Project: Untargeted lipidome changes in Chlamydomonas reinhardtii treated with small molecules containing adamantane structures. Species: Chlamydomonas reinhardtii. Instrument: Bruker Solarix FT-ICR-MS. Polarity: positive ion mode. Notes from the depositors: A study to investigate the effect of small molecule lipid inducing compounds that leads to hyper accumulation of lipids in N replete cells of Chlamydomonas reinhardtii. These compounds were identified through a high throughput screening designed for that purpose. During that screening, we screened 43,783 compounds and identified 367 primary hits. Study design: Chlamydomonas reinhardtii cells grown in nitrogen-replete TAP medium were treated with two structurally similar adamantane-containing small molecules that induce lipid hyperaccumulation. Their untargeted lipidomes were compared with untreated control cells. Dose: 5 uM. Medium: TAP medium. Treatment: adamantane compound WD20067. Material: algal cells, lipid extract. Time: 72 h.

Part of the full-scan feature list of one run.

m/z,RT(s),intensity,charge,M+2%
978.598,1435,1.3e7,1,-
893.481,1439,1.4e8,1,23
446.747,1439,2.4e7,-,-
446.758,1439,1.3e7,2,-
1785.643,1439,1.3e7,1,-
1785.950,1440,7.7e7,1,-
1785.356,1440,1.2e7,1,-
893.432,1441,1.3e8,1,30
893.365,1441,8.2e7,1,35
446.730,1441,4.3e7,2,-
447.248,1441,1.5e7,2,-
1554.893,1445,3.7e7,-,-
1555.718,1446,1.9e7,-,-
1555.439,1446,1.3e7,-,-
1647.881,1447,1.6e7,1,103
1555.899,1448,9.8e7,1,68
1556.442,1448,1.3e7,1,32
893.515,1450,2.0e8,1,34
748.523,1450,4.8e7,1,15
1786.858,1450,1.3e7,-,-
1648.000,1451,5.8e7,1,101
772.508,1451,4.1e7,1,12
1640.982,1451,2.3e7,1,-
663.438,1451,2.1e7,1,12
776.583,1451,1.6e7,1,-
776.557,1451,1.3e7,1,-
772.573,1452,1.1e8,1,12
772.545,1452,8.7e7,1,11
1527.070,1452,3.1e7,1,48
1410.921,1452,1.5e7,1,46
772.459,1453,3.6e7,1,12
386.265,1453,1.6e7,2,-
894.483,1454,2.7e7,-,-
748.484,1454,1.3e7,1,-
869.530,1456,2.4e7,1,-
730.542,1457,4.5e7,1,13
917.550,1457,1.3e7,1,-
936.632,1459,2.9e8,1,-
741.508,1459,1.5e7,-,-
740.480,1461,1.4e7,1,16
468.364,1461,1.3e7,2,-
468.325,1461,2.1e7,-,-
740.504,1463,3.5e7,-,-
756.532,1463,1.0e8,-,-
758.541,1463,1.3e7,-,-
936.550,1464,3.9e8,1,10
468.287,1464,8.4e7,1,-
468.308,1464,7.6e7,2,-
234.162,1464,1.6e7,-,-
312.229,1464,1.5e7,-,-
936.467,1465,1.1e8,1,19
1659.054,1465,3.0e7,1,54
312.213,1465,2.0e7,-,-
1856.019,1465,1.5e7,-,-
468.350,1465,2.3e7,2,-
468.787,1466,5.2e7,1,2
1855.175,1466,3.8e7,1,67
936.602,1467,5.8e8,-,-
757.565,1467,1.5e8,1,5
872.551,1467,6.5e7,-,-
312.203,1467,1.4e7,3,-
936.303,1467,1.3e7,-,-
841.644,1467,1.2e7,1,-
938.638,1467,5.7e7,1,6
814.609,1467,2.8e7,1,-
312.248,1467,1.2e7,-,-
756.450,1468,6.5e7,-,-
936.394,1469,5.2e7,1,16
814.544,1469,2.1e7,1,17
468.821,1469,1.5e7,-,-
740.449,1470,1.3e7,1,14
757.451,1470,3.9e7,1,6
814.584,1470,1.7e7,1,-
468.266,1471,1.2e7,-,-
378.260,1472,7.8e7,2,-
252.188,1472,2.3e7,3,-
189.142,1472,1.6e7,-,-
756.679,1472,1.3e7,-,-
841.575,1472,1.2e7,1,21
757.509,1472,2.2e8,1,4
378.277,1472,1.3e8,2,-
252.197,1472,3.8e7,-,-
378.317,1472,2.5e7,-,-
189.146,1472,1.2e7,-,-
378.305,1473,3.6e7,-,-
378.294,1474,4.7e7,1,-
189.147,1474,1.4e7,-,-
252.181,1474,1.3e7,-,-
252.175,1474,1.2e7,-,-
1512.065,1474,1.3e7,1,-
756.531,1475,1.1e9,-,-
435.728,1475,1.5e7,-,-
252.207,1476,2.7e7,-,-
378.300,1476,5.8e7,-,-
740.488,1476,2.3e7,-,-
872.333,1477,4.6e7,-,-
758.546,1477,3.7e7,1,-
704.513,1477,3.0e7,1,11
704.480,1478,2.9e7,-,-
871.553,1479,2.8e8,-,-
